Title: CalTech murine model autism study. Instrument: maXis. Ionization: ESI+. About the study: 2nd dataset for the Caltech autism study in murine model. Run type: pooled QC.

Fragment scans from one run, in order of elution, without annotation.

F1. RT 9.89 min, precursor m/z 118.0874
74.9382	41
94.9459	117
104.0504	72
118.0870	999

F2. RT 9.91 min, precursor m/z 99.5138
88.0059	260
96.9951	360
97.0108	999

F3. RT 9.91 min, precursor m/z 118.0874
76.9330	128
111.9587	60
118.0885	999

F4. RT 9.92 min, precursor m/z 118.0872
115.9639	50
118.0870	999

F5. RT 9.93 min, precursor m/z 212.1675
130.0680	88
130.0888	999
143.0549	92
152.1437	70
194.0821	53
212.1672	727

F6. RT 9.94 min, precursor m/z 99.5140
97.0126	823
98.0068	999

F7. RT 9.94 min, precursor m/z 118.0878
76.9338	56
94.9454	56
118.0873	999

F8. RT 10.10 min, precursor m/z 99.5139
79.0015	284
88.0005	295
99.5144	999

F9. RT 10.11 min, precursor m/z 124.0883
116.9763	28
124.0888	999

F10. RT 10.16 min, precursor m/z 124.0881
123.0572	285
123.0933	184
123.9678	58
124.0465	22
124.0885	999

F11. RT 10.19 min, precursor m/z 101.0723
79.9987	162
83.0504	86
93.9483	67
99.0060	48
101.0730	999

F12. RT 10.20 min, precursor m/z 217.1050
87.0985	77
132.0776	49
133.9306	131
133.9968	74
143.0732	38
174.9550	60
175.1025	79
176.9552	52
194.9726	68
199.0989	49
217.1065	999

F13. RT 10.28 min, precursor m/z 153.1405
120.9635	52
135.0315	75
153.1409	999

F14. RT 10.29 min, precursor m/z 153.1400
86.9659	150
110.0730	122
153.1402	999

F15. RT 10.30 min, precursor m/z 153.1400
107.0870	57
123.0983	65
125.1118	67
153.1397	999

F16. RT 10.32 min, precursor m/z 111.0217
88.0062	341
97.0113	999
97.8746	43
98.0105	236
100.0133	370
101.9496	56
106.0147	314
107.0190	99
109.0210	314
111.0228	102

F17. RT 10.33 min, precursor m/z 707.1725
87.0434	55
225.0441	84
225.0727	75
254.0220	50
256.0714	55
299.0585	123
300.0730	50
301.0554	53
357.0796	55
371.1064	91
373.1046	64
431.0914	56
433.0862	105
447.0996	47
469.7058	66
541.7349	73
705.4655	83
707.1725	999

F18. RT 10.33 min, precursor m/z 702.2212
223.0633	660
225.0417	347
281.0485	271
297.0815	262
299.0654	927
300.0625	356
301.0646	292
355.0724	690
356.0641	339
359.0296	313
371.0973	999
372.1027	258
373.1000	288
429.0898	453
445.1221	673
446.1238	330
698.4600	504
698.9617	334

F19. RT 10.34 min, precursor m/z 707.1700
86.8729	35
223.0665	87
283.0508	35
300.0692	45
301.0707	85
356.0701	61
357.0639	54
371.0907	41
372.1086	69
373.1035	84
374.0992	39
429.0930	64
431.0896	58
446.1238	54
447.1176	47
704.2057	35
705.2048	45
707.1708	999

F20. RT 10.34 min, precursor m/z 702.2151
223.0644	494
225.0478	218
285.0132	577
287.0095	179
299.0692	322
355.0717	999
356.0667	218
359.0322	365
371.1007	659
372.1023	229
373.0919	247
429.0986	319
430.0884	218
445.1177	659
446.1315	254
698.4594	183
698.9586	831
699.4423	190

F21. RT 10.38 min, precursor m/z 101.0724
89.0062	100
98.0104	74
99.0014	87
101.0726	999

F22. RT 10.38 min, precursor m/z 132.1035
86.0456	66
86.0981	682
87.0993	114
97.0108	110
98.0084	136
106.0159	220
109.0181	185
111.0222	295
112.0274	145
115.9669	123
117.9624	136
120.0284	392
121.0249	251
132.1030	999

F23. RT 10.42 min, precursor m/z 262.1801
122.0600	139
128.9623	54
131.0920	109
145.0688	94
161.0894	114
163.0852	84
164.1073	89
191.1807	79
194.0129	124
221.9441	59
245.1581	119
262.1825	999

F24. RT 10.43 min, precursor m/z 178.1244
91.0548	67
133.9938	80
135.0975	90
135.9305	112
158.9854	45
173.1343	32
178.1251	999

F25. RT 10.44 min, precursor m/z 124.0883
115.9639	77
116.9719	30
124.0878	999

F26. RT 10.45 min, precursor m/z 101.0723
89.0041	70
101.0715	999

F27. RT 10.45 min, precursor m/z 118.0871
116.9659	106
117.0700	40
117.9609	237
118.0873	999

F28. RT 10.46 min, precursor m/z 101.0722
98.0094	248
101.0726	999

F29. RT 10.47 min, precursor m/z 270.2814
189.1204	110
202.1196	118
215.0248	94
227.8416	86
266.9250	90
268.2672	192
270.2823	999

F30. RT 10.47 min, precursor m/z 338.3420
121.0647	68
128.1072	108
140.0674	180
149.1336	80
154.9921	68
158.0833	128
177.1603	80
184.8958	148
197.0415	128
207.2195	156
242.8549	84
255.1376	56
299.8932	56
303.3023	108
321.2871	100
321.3283	92
324.3213	76
338.3444	999

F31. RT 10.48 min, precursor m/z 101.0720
98.0072	105
99.0084	48
101.0725	999

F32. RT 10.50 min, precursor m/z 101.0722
88.0193	100
89.0000	68
98.0115	131
101.0712	999

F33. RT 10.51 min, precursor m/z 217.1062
80.9481	75
122.0949	53
151.9401	181
169.9525	141
176.9562	115
217.1061	999

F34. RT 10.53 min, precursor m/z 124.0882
116.9717	28
124.0876	999

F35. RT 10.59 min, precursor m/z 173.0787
87.0450	112
127.1088	38
133.9344	103
139.9877	71
149.0267	97
149.9459	77
149.9748	74
151.9422	168
163.9642	100
173.0807	999

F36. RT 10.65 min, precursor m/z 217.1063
80.9445	123
115.9660	60
147.0707	85
151.9454	54
153.9313	82
174.9570	88
176.0523	60
201.0849	79
217.1049	999

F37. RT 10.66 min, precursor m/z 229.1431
134.9716	53
148.0863	96
149.0784	115
163.9627	101
173.1378	101
184.8866	130
186.9727	77
211.1340	115
229.1429	999

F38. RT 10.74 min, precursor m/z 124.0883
107.0607	19
124.0883	999

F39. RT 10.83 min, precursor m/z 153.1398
106.0659	76
133.9281	41
135.9327	46
153.1403	999

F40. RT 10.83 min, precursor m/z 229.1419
97.0705	129
119.9778	54
125.0691	100
142.9939	107
149.0406	61
204.9906	82
211.1299	79
229.1424	999

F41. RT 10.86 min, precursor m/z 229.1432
116.9688	81
119.9809	137
163.9628	38
184.8732	65
211.1378	57
229.1429	999

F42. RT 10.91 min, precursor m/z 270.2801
190.9073	64
201.7857	81
216.0233	45
250.9882	42
270.2831	999

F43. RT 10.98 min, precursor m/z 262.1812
83.0851	85
126.9677	67
131.0755	56
135.0060	85
165.1180	64
179.1077	44
184.8853	70
194.0100	97
219.1361	47
222.8930	44
238.0008	50
243.8773	111
245.1510	73
246.1675	62
262.1823	999

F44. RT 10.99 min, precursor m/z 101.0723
88.0054	38
90.0005	50
98.0093	177
101.0728	999

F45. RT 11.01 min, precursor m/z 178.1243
119.0526	151
122.9051	66
153.9392	128
154.9446	85
178.1226	999

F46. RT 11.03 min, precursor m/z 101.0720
89.0006	159
101.0722	999

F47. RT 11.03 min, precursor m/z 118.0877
76.9364	46
92.9528	56
94.9459	87
112.9541	48
118.0868	999

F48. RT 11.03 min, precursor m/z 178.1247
94.9000	49
119.0500	126
135.0304	37
136.0836	77
138.0943	77
178.1241	999

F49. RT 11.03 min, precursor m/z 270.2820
80.9476	83
110.0743	121
212.2313	117
230.1409	154
235.2058	75
246.9401	121
251.8155	175
254.1402	62
270.2832	999

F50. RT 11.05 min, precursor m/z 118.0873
76.9347	53
100.1147	39
118.0892	999

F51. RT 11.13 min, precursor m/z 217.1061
133.9284	127
134.9404	103
137.9242	100
151.9436	48
153.9366	124
162.1012	79
174.9299	65
174.9612	96
175.9620	62
177.1100	59
182.8909	62
192.9756	76
193.9634	96
217.1075	999

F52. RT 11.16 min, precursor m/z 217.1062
115.9656	112
117.0198	112
133.9347	116
176.0748	93
217.1048	999

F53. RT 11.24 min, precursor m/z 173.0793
128.1104	104
173.0805	999

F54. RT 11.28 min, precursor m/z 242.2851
86.1062	47
107.9675	49
154.1205	53
168.9880	51
184.8874	124
197.9918	49
225.0055	72
238.7750	53
242.2871	999

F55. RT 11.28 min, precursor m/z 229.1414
82.9481	140
131.0602	84
141.9618	95
142.9819	103
145.9601	88
152.0717	88
160.0885	84
163.9627	99
167.0667	84
169.0804	95
169.9382	77
181.9703	107
186.0703	107
186.9839	70
189.1129	176
210.0428	62
212.0656	121
229.1436	999

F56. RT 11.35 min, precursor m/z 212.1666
97.1031	172
111.0402	90
130.0872	999
131.0925	196
134.8714	133
151.9361	106
169.0745	71
170.1951	94
173.0953	125
194.0256	110
194.0911	82
212.1654	901

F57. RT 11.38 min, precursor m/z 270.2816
80.9487	152
82.9466	58
147.9710	63
156.9980	102
167.9236	52
170.1606	63
189.1087	75
207.1292	52
211.1098	77
227.2538	61
268.2131	77
270.2807	999

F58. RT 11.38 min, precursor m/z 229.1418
114.9701	61
118.9672	110
149.0711	96
162.0608	145
184.8830	96
188.9781	75
189.1212	83
211.1296	101
229.1415	999

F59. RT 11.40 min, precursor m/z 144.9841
85.0386	51
95.9577	48
103.0569	70
105.0471	44
121.9670	999
123.9711	64
131.9620	114
144.9841	998

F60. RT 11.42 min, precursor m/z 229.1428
145.0817	80
145.9313	80
153.0500	88
162.0209	107
163.9270	95
163.9651	84
181.9881	84
189.0050	99
189.1246	137
190.1603	99
198.9550	69
211.1634	88
229.1421	999
